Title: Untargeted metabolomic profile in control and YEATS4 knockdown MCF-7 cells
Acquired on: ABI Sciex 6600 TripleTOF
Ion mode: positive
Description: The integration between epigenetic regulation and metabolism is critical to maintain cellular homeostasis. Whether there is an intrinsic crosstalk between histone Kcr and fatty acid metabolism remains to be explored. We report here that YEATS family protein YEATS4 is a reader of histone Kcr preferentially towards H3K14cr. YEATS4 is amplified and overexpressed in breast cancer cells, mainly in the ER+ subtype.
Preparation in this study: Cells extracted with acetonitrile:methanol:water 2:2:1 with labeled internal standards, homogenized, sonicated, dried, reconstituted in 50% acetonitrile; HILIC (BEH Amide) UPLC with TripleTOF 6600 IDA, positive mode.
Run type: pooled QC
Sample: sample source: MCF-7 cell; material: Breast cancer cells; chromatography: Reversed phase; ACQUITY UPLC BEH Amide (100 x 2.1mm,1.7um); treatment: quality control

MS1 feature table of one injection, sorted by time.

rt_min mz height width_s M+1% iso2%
0.36 473.976 1.5e4 2 - -
0.36 223.984 6.9e3 3 - -
0.36 272.979 4.9e3 3 - -
0.36 696.956 4.7e3 2 - -
0.36 251.992 1.9e3 3 - -
0.37 694.165 1.8e3 2 46 -
0.41 431.151 4.9e3 2 - -
0.41 224.006 3.7e3 5 - -
0.41 537.237 3.5e3 6 - -
0.41 247.126 2.0e3 6 - -
0.41 327.052 1.9e3 6 - -
0.41 319.327 1.9e3 2 - -
0.41 329.049 1.8e3 6 15 -
0.43 123.070 1.5e4 6 - -
0.43 265.039 1.2e4 5 - -
0.43 474.021 3.7e3 4 - -
0.43 310.242 3.1e3 6 25 -
0.43 216.006 2.8e3 2 - -
0.43 371.365 2.4e3 5 - -
0.43 114.105 1.7e3 5 - -
0.44 383.146 6.6e3 4 - -
0.44 74.068 3.7e3 6 - -
0.44 100.088 3.5e3 6 - -
0.44 83.020 2.3e3 6 - -
0.44 335.232 2.3e3 3 - -
0.44 119.049 1.7e3 6 - -
0.45 130.081 3.4e3 6 - -
0.45 217.135 3.0e3 6 - -
0.45 611.268 2.5e3 6 - -
0.45 208.196 2.3e3 6 - -
0.45 424.420 1.6e3 2 - -
0.46 307.198 1.5e4 2 - -
0.46 385.326 2.5e3 3 - -
0.46 468.451 2.0e3 2 - -
0.46 649.608 1.9e3 4 - -
0.47 805.661 8.5e3 3 45 -
0.47 803.644 4.5e3 3 51 -
0.47 757.653 4.4e3 3 - -
0.47 755.635 2.0e3 3 38 -
0.47 684.297 1.9e3 6 69 54
0.47 612.266 1.9e3 6 - -
0.47 833.696 1.7e3 3 62 28
0.47 781.655 1.6e3 3 46 -
0.49 680.575 9.2e3 2 54 -
0.49 729.620 8.9e3 3 41 -
0.49 647.546 4.7e3 2 46 -
0.49 703.598 4.1e3 3 - -
0.49 731.633 3.4e3 3 43 -
0.49 779.640 2.9e3 3 52 -
0.49 669.638 2.5e3 3 - -
0.49 651.622 2.2e3 5 53 -
0.49 643.620 2.1e3 3 49 -
0.49 515.482 1.9e3 4 39 -
0.53 390.255 6.9e3 4 - -
0.53 444.403 6.9e3 2 - -
0.53 369.367 6.5e3 4 29 -
0.54 485.309 1.4e4 2 - -
0.54 753.546 1.2e4 3 - -
0.54 417.350 5.1e3 7 - -
0.54 209.162 4.1e3 3 - -
0.54 198.190 3.5e3 3 - -
0.54 292.214 3.4e3 3 - -
0.54 83.012 3.4e3 3 - -
0.54 493.358 3.1e3 2 - -
0.54 494.360 1.7e3 2 - -
0.55 540.554 1.5e4 3 37 -
0.55 421.335 1.4e4 3 38 -
0.55 492.498 1.3e4 2 - -
0.55 536.523 7.6e3 3 - -
0.55 463.344 6.3e3 3 - -
0.55 217.115 5.7e3 3 - -
0.55 569.592 4.9e3 3 - -
0.55 352.335 4.8e3 3 - -
0.55 611.208 4.0e3 14 - -
0.55 537.188 3.4e3 15 - -
0.55 418.352 2.7e3 3 - -
0.55 527.540 2.5e3 3 - -
0.55 554.575 2.2e3 4 - -
0.55 613.206 2.1e3 5 - -
0.55 566.574 2.0e3 2 - -
0.55 759.251 2.0e3 5 - -
0.55 464.354 2.0e3 3 - -
0.55 630.646 1.7e3 3 - -
0.55 760.252 1.6e3 7 50 -
0.56 568.589 7.0e3 3 - -
0.56 512.523 6.4e3 3 53 -
0.56 298.286 4.3e3 3 - -
0.56 684.232 3.1e3 14 - -
0.56 124.090 2.9e3 17 - -
0.56 424.379 2.8e3 4 - -
0.56 225.156 2.8e3 3 - -
0.56 685.233 2.6e3 5 57 -
0.56 353.949 2.2e3 3 - -
0.56 539.184 2.0e3 4 - -
0.56 341.317 1.9e3 3 - -
0.56 425.395 1.9e3 4 - -
0.56 511.512 1.9e3 2 - -
0.56 241.012 1.8e3 3 - -
0.56 758.257 1.6e3 3 - -
0.57 336.339 1.4e4 3 - -
